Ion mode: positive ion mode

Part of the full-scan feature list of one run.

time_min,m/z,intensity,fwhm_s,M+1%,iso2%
17.24,518.453,1.1e2,13,-,-
17.24,423.350,1.0e2,8,-,-
17.24,654.590,9.9e1,4,-,-
17.24,492.446,9.6e1,5,-,-
17.24,490.425,9.2e1,7,-,-
17.24,544.472,8.9e1,10,-,-
17.24,322.294,5.9e1,8,-,-
17.24,816.660,3.8e1,4,-,-
17.24,251.186,3.2e1,8,-,-
17.24,662.647,1.2e2,4,-,-
17.24,509.476,1.1e2,7,-,-
17.24,670.594,1.1e2,7,-,-
17.24,532.471,1.0e2,5,-,-
17.24,698.615,9.9e1,5,-,-
17.24,457.345,7.4e1,11,-,-
17.24,755.636,4.5e1,3,-,-
17.24,612.194,4.4e1,3,-,-
17.24,720.736,4.3e1,4,-,-
17.25,313.237,7.7e1,33,-,-
17.25,511.491,7.7e1,4,-,-
17.25,714.587,6.8e1,6,-,-
17.25,666.679,5.5e1,5,-,-
17.25,413.279,4.7e1,6,-,-
17.25,597.615,4.2e1,10,-,-
17.25,418.335,3.8e1,5,-,-
17.26,568.567,1.2e2,6,-,-
17.26,630.587,1.2e2,7,-,-
17.26,648.635,1.2e2,6,-,-
17.26,407.338,9.1e1,4,-,-
17.26,746.571,7.6e1,3,-,-
17.26,725.615,6.3e1,8,-,-
17.26,368.310,5.7e1,5,-,-
17.26,291.253,5.7e1,14,-,-
17.26,511.391,5.7e1,4,-,-
17.26,727.624,5.7e1,8,-,-
17.26,358.267,4.9e1,9,-,-
17.26,691.520,4.1e1,2,-,-
17.26,427.394,3.9e1,6,-,-
17.27,523.487,1.1e2,4,-,-
17.27,467.420,9.6e1,16,-,-
17.27,676.662,9.4e1,9,-,-
17.27,447.364,8.0e1,4,-,-
17.27,486.387,5.2e1,3,-,-
17.27,392.307,4.7e1,4,-,-
17.28,451.396,1.1e2,18,-,-
17.28,605.572,1.1e2,5,-,-
17.28,569.473,1.0e2,5,-,-
17.28,640.563,9.7e1,4,-,-
17.28,453.409,9.5e1,11,-,-
17.28,397.340,7.5e1,18,-,-
17.28,470.458,5.3e1,6,-,-
17.28,772.603,3.8e1,5,-,-
17.28,786.644,3.7e1,4,-,-
17.28,413.382,3.5e1,5,-,-
17.28,327.248,3.4e1,5,-,-
17.29,684.600,1.1e2,4,-,-
17.29,443.338,1.1e2,24,-,-
17.29,530.445,1.0e2,15,-,-
17.29,712.628,8.9e1,5,-,-
17.29,403.300,5.6e1,4,-,-
17.29,460.388,4.5e1,4,-,-
17.29,426.401,4.1e1,4,-,-
17.30,579.559,9.3e1,6,-,-
17.30,504.444,8.8e1,7,-,-
17.30,449.386,8.8e1,4,-,-
17.30,540.551,8.5e1,6,-,-
17.30,420.336,7.3e1,4,-,-
17.30,630.482,7.2e1,4,-,-
17.30,474.389,6.8e1,12,-,-
17.30,383.333,5.0e1,8,-,-
17.30,625.650,4.7e1,5,-,-
17.30,583.608,4.3e1,7,-,-
17.30,596.607,1.2e2,5,-,-
17.30,607.582,1.1e2,11,-,-
17.30,664.658,1.0e2,25,-,-
17.30,627.537,1.0e2,28,-,-
17.30,701.594,9.2e1,6,-,-
17.30,638.638,9.1e1,4,-,-
17.30,501.409,8.5e1,6,-,-
17.30,567.557,7.4e1,5,-,-
17.30,704.682,7.3e1,6,-,-
17.30,533.373,7.2e1,5,-,-
17.30,500.409,6.3e1,4,-,-
17.30,702.697,4.4e1,7,-,-
17.30,430.328,4.4e1,7,-,-
17.30,182.192,3.9e1,10,-,-
17.31,473.368,1.2e2,29,-,-
17.31,545.475,1.0e2,4,-,-
17.31,489.412,1.0e2,6,-,-
17.31,540.448,9.4e1,4,-,-
17.31,655.562,8.6e1,12,-,-
17.31,661.532,8.4e1,5,-,-
17.31,402.294,5.9e1,24,-,-
17.32,624.635,1.0e2,6,-,-
17.32,597.507,9.6e1,4,-,-
17.32,641.540,9.3e1,6,-,-
17.32,627.551,8.6e1,5,-,-
17.32,737.564,6.4e1,4,-,-
17.32,773.592,5.0e1,4,-,-
17.32,355.284,4.5e1,6,-,-
17.32,612.185,3.9e1,2,-,-
17.32,427.302,3.8e1,4,-,-
17.33,685.449,7.6e1,7,-,-
17.33,610.511,5.8e1,5,-,-
17.33,149.024,3.2e1,6,-,-
17.34,510.493,1.2e2,9,-,-
17.34,554.560,1.2e2,10,-,-
17.34,646.607,1.1e2,3,-,-
17.34,493.445,1.0e2,3,-,-
17.34,453.412,8.3e1,5,-,-
17.34,633.608,8.1e1,5,-,-
17.34,641.554,8.0e1,4,-,-
17.34,652.568,6.6e1,3,-,-
17.34,663.647,6.0e1,7,-,-
17.34,434.368,5.3e1,11,-,-
17.34,359.236,5.0e1,7,-,-
17.34,195.123,4.3e1,40,-,-
17.34,661.647,4.1e1,5,-,-
17.34,804.594,3.7e1,4,-,-
17.35,480.435,1.0e2,5,-,-
17.35,476.405,8.4e1,5,-,-
17.35,215.126,5.6e1,15,-,-
17.36,549.500,1.2e2,6,-,-
17.36,589.529,1.1e2,12,-,-
17.36,680.486,9.2e1,4,64,-
17.36,669.577,8.1e1,5,-,-
17.36,610.188,7.7e1,16,-,-
17.36,514.430,7.3e1,12,-,-
17.36,502.423,7.0e1,3,-,-
17.36,790.602,6.6e1,8,-,-
17.36,649.645,6.4e1,3,-,-
17.36,541.554,3.5e1,4,-,-
17.36,517.438,1.2e2,5,-,-
17.36,505.439,1.2e2,3,-,-
17.36,698.612,1.1e2,5,-,-
17.36,599.518,1.1e2,12,-,-
17.36,569.481,9.6e1,5,-,-
17.36,676.651,9.6e1,3,-,-
17.36,447.363,9.4e1,9,-,-
17.36,488.396,7.5e1,9,-,-
17.36,644.501,7.0e1,5,-,-
17.36,721.583,6.9e1,5,-,-
17.36,715.603,6.4e1,4,-,-
17.36,358.261,4.5e1,4,-,-
17.36,331.213,3.2e1,4,-,-
17.37,746.576,8.9e1,4,-,-
17.37,444.343,4.4e1,3,-,-
17.37,416.311,4.1e1,6,-,-
17.37,182.193,3.7e1,9,-,-
17.38,533.477,1.2e2,13,-,-
17.38,591.549,1.1e2,5,-,-
17.38,670.576,1.0e2,4,-,-
17.38,504.443,9.0e1,4,-,-
17.38,437.378,8.9e1,11,-,-
17.38,948.738,6.6e1,6,82,-
17.38,403.311,5.1e1,4,-,-
17.38,744.723,3.5e1,5,-,-
17.38,992.764,3.2e1,3,-,-
17.39,644.600,1.2e2,9,-,-
17.39,546.487,1.1e2,12,-,-
17.39,439.393,9.3e1,5,-,-
17.39,692.666,8.1e1,4,-,-
17.39,397.337,7.2e1,7,-,-
17.39,612.171,6.8e1,6,-,-
17.39,502.411,6.5e1,4,-,-
17.40,492.435,1.1e2,7,-,-
17.40,451.389,1.0e2,9,-,-
17.40,501.414,1.0e2,3,-,-
17.40,599.509,1.0e2,4,-,-
17.40,544.466,8.9e1,5,-,-
17.40,619.587,8.9e1,5,-,-
17.40,448.380,6.8e1,7,-,-
17.40,336.294,5.0e1,6,-,-
17.40,613.173,4.7e1,4,-,-
17.40,412.370,4.1e1,5,-,-
17.40,352.305,4.1e1,6,-,-
17.40,918.710,3.6e1,4,-,-
17.41,579.554,1.1e2,10,-,-
17.41,904.710,1.1e2,4,-,-
17.41,645.586,9.9e1,3,-,-
17.41,746.564,9.3e1,12,-,-
17.41,595.590,8.8e1,3,-,-
17.41,696.602,8.2e1,4,-,-
17.41,909.656,7.5e1,6,60,-
17.41,420.336,6.4e1,5,-,-
17.41,500.412,6.1e1,4,-,-
17.41,758.607,6.0e1,6,-,-
17.41,718.715,5.6e1,5,-,-
17.41,367.319,5.5e1,11,-,-
17.41,918.735,4.7e1,4,-,-
17.41,652.630,1.3e2,4,-,-
17.41,712.629,1.0e2,8,-,-
17.41,625.537,9.6e1,11,-,-
17.41,554.462,7.5e1,14,-,-
17.41,610.517,7.1e1,6,-,-
17.41,905.700,6.2e1,4,-,-
17.41,745.576,5.7e1,5,-,-
17.41,774.246,5.5e1,14,-,-
17.42,545.467,1.2e2,25,-,-
17.42,616.571,1.2e2,6,-,-
17.42,585.487,1.2e2,14,-,-
17.42,273.169,1.2e2,8,-,-
17.42,593.564,1.1e2,4,-,-
17.42,537.505,1.1e2,7,-,-
17.42,607.594,9.3e1,4,-,-
17.42,635.613,9.3e1,4,-,-
17.42,716.562,7.8e1,3,-,-
17.42,490.427,7.4e1,3,-,-
17.42,773.246,6.3e1,6,-,-
17.42,692.702,6.2e1,3,-,-
17.42,583.598,5.1e1,4,-,-
17.42,733.545,4.8e1,5,-,-
17.42,611.189,4.3e1,11,-,-
17.43,670.595,1.2e2,4,-,-
17.43,558.488,1.1e2,7,-,-
17.43,453.404,9.8e1,9,-,-
17.43,685.559,7.6e1,4,-,-
17.43,497.386,7.0e1,3,-,-
17.43,569.584,5.0e1,11,-,-
17.44,673.585,1.1e2,9,-,-
17.44,492.442,1.0e2,31,-,-
17.44,703.554,1.0e2,10,-,-
17.44,479.421,9.7e1,3,-,-
17.44,583.473,8.5e1,4,-,-
17.44,502.420,8.1e1,5,-,-
17.44,761.224,7.5e1,10,54,-
17.44,644.500,7.1e1,3,-,-
17.44,669.567,6.8e1,5,-,-
17.44,738.638,5.4e1,6,-,-
17.44,770.650,4.9e1,6,-,-
17.44,392.296,4.4e1,6,-,-
17.45,530.453,9.3e1,13,-,-
17.45,660.520,7.7e1,6,-,-
17.45,331.211,3.9e1,3,-,-
17.45,718.552,3.5e1,4,-,-
17.46,487.383,1.1e2,3,-,-
17.46,821.607,9.4e1,7,57,-
17.46,421.347,8.0e1,22,-,-
17.46,837.596,4.5e1,7,-,-
17.47,493.445,1.1e2,4,-,-
17.47,662.647,1.1e2,11,-,-
17.47,688.550,1.0e2,5,-,-
17.47,565.546,1.0e2,3,-,-
17.47,415.301,9.2e1,5,-,-
17.47,417.310,8.9e1,6,-,-
17.47,541.446,8.4e1,8,-,-
17.47,525.511,8.1e1,6,-,-
17.47,568.468,6.8e1,6,-,-
17.47,533.371,6.5e1,5,-,-
17.47,778.588,6.5e1,3,-,-
17.47,583.590,6.4e1,5,-,-
17.47,799.644,4.4e1,5,-,-
17.47,598.511,1.2e2,3,-,-
17.47,646.623,1.1e2,4,-,-
17.47,429.317,1.0e2,32,-,-
17.47,587.516,9.9e1,5,-,-
17.47,539.522,9.8e1,5,-,-
17.47,391.288,9.6e1,6,-,-
17.47,478.428,8.8e1,14,-,-
17.47,489.417,8.8e1,4,-,-
17.47,772.242,8.4e1,15,-,-
17.47,462.395,7.8e1,7,-,-
17.47,102.090,7.3e1,36,-,-
17.47,436.385,6.1e1,3,-,-
17.47,355.281,3.9e1,5,-,-
17.47,775.238,3.8e1,8,-,-
17.48,479.431,1.2e2,8,-,-
17.48,601.518,1.2e2,16,-,-
17.48,631.556,1.2e2,6,-,-
17.48,591.552,1.2e2,7,-,-
17.48,504.437,9.4e1,11,-,-
17.48,511.491,7.8e1,10,-,-
17.48,690.683,7.3e1,7,-,-
17.48,705.533,6.9e1,4,-,-
17.48,394.345,6.9e1,5,-,-
17.48,575.429,6.7e1,4,-,-
17.48,597.610,5.9e1,8,-,-
17.48,725.618,5.6e1,11,-,-
17.48,791.610,4.0e1,3,-,-
17.48,182.189,3.4e1,4,-,-
17.49,742.620,1.2e2,6,-,-
17.49,494.453,1.2e2,19,-,-
17.49,603.535,1.1e2,6,-,-
17.49,461.380,9.8e1,10,-,-
17.49,674.652,9.5e1,3,-,-
17.49,490.422,9.5e1,14,-,-
17.49,433.341,6.1e1,4,-,-
17.49,762.222,5.5e1,9,-,-
17.49,383.333,4.9e1,5,-,-
17.49,709.498,4.7e1,3,-,-
17.49,611.183,4.2e1,5,-,-
17.50,613.524,1.1e2,8,-,-
17.50,676.653,9.8e1,6,-,-
17.50,660.637,9.0e1,4,-,-
17.50,555.447,8.6e1,7,-,-
17.50,313.234,7.4e1,15,-,-
17.50,541.547,4.4e1,4,-,-
17.50,799.668,3.7e1,5,-,-
17.51,520.469,1.2e2,13,-,-
17.51,459.352,1.2e2,17,-,-
17.51,610.624,1.1e2,24,-,-
17.51,596.614,1.0e2,7,-,-
17.51,466.425,9.6e1,7,-,-
17.51,439.386,8.3e1,9,-,-
17.51,526.527,8.1e1,7,-,-
17.51,667.553,7.4e1,5,-,-
17.51,727.621,6.9e1,7,-,-
17.51,740.634,6.8e1,15,-,-
17.51,702.687,5.0e1,4,-,-
17.51,694.713,4.6e1,5,-,-
17.52,646.611,1.3e2,5,-,-
17.52,438.383,1.2e2,3,-,-
17.52,689.526,1.2e2,4,-,-
17.52,568.579,1.0e2,8,-,-
17.52,655.572,1.0e2,4,-,-
17.52,613.534,9.2e1,4,-,-
17.52,439.395,9.0e1,12,-,-
17.52,399.317,6.9e1,7,-,-
17.52,405.317,6.6e1,5,-,-
17.52,498.497,6.3e1,11,-,-
17.52,706.523,5.1e1,6,-,-
17.52,470.465,4.5e1,3,-,-
17.52,832.657,3.5e1,7,-,-
17.52,556.575,3.4e1,9,-,-
17.53,512.510,6.6e1,13,-,-
17.53,713.604,6.3e1,3,-,-
17.53,833.669,3.2e1,7,-,-
17.53,565.537,1.2e2,4,-,-
17.53,650.652,1.1e2,3,-,-
17.53,657.557,9.5e1,13,-,-
17.53,516.444,8.1e1,3,-,-
17.53,701.230,6.8e1,4,-,-
17.53,554.453,5.7e1,5,-,-
17.53,511.398,5.0e1,3,-,-
17.54,473.372,1.3e2,14,-,-
17.54,588.539,1.2e2,4,-,-
17.54,589.514,1.2e2,4,-,-
17.54,654.570,1.1e2,3,-,-
17.54,582.590,1.1e2,15,-,-
17.54,477.416,1.0e2,6,-,-
17.54,645.503,1.0e2,5,-,-
17.54,630.591,9.7e1,6,-,-
17.54,701.597,9.6e1,6,-,-
17.54,481.435,9.5e1,7,-,-
17.54,397.344,7.8e1,11,-,-
17.54,405.322,6.5e1,8,-,-
17.54,367.321,4.7e1,6,-,-
17.54,358.263,4.3e1,6,-,-
17.54,789.615,4.2e1,4,-,-
17.55,424.370,1.1e2,4,-,-
17.55,540.533,1.0e2,3,-,-
17.55,713.615,7.0e1,6,-,-
17.55,741.638,5.9e1,5,-,-
17.55,790.612,5.0e1,8,-,-
17.55,666.695,4.5e1,4,-,-
17.56,554.551,1.2e2,8,-,-
17.56,698.606,1.2e2,7,-,-
17.56,612.533,1.2e2,4,-,-
17.56,610.531,1.1e2,10,-,-
17.56,599.512,1.1e2,6,-,-
17.56,703.564,1.0e2,6,-,-
17.56,676.668,8.9e1,4,58,-
17.56,476.413,8.9e1,13,-,-
17.56,379.306,8.3e1,10,-,-
17.56,380.330,7.5e1,6,-,-
17.56,710.620,7.2e1,7,-,-
17.56,744.604,6.2e1,5,-,-
17.56,765.526,4.2e1,5,-,-
17.57,532.469,1.1e2,4,-,-
17.57,611.535,1.0e2,5,-,-
17.57,569.476,1.0e2,15,-,-
17.57,616.477,1.0e2,5,-,-
17.57,616.581,9.8e1,5,-,-
17.57,391.293,8.7e1,9,-,-
17.57,467.431,8.4e1,2,-,-
17.57,645.613,5.7e1,4,-,-
17.57,500.410,5.5e1,6,-,-
17.57,383.327,5.0e1,3,-,-
17.57,761.600,3.9e1,5,-,-
17.58,579.560,9.6e1,6,-,-
17.58,492.442,9.5e1,6,-,-
17.58,544.461,9.4e1,5,-,-
17.58,701.584,8.8e1,3,-,-
17.58,595.590,8.6e1,6,-,-
17.58,674.644,8.6e1,4,-,-
17.58,659.527,8.4e1,9,-,-
17.58,655.547,8.2e1,3,-,-
17.58,746.571,7.3e1,7,-,-
17.58,696.612,7.2e1,6,-,-
17.58,597.619,5.1e1,8,-,-
17.58,999.286,4.1e1,5,-,-
17.58,112.088,3.2e1,5,-,-
17.59,273.165,1.1e2,7,-,-
17.59,509.466,1.1e2,7,-,-
17.59,627.542,8.6e1,3,-,-
17.59,690.685,7.4e1,5,-,-
17.59,394.339,5.2e1,4,-,-
17.59,998.300,5.0e1,6,71,71
17.59,688.673,8.4e1,6,-,-
17.59,502.420,7.2e1,13,-,-
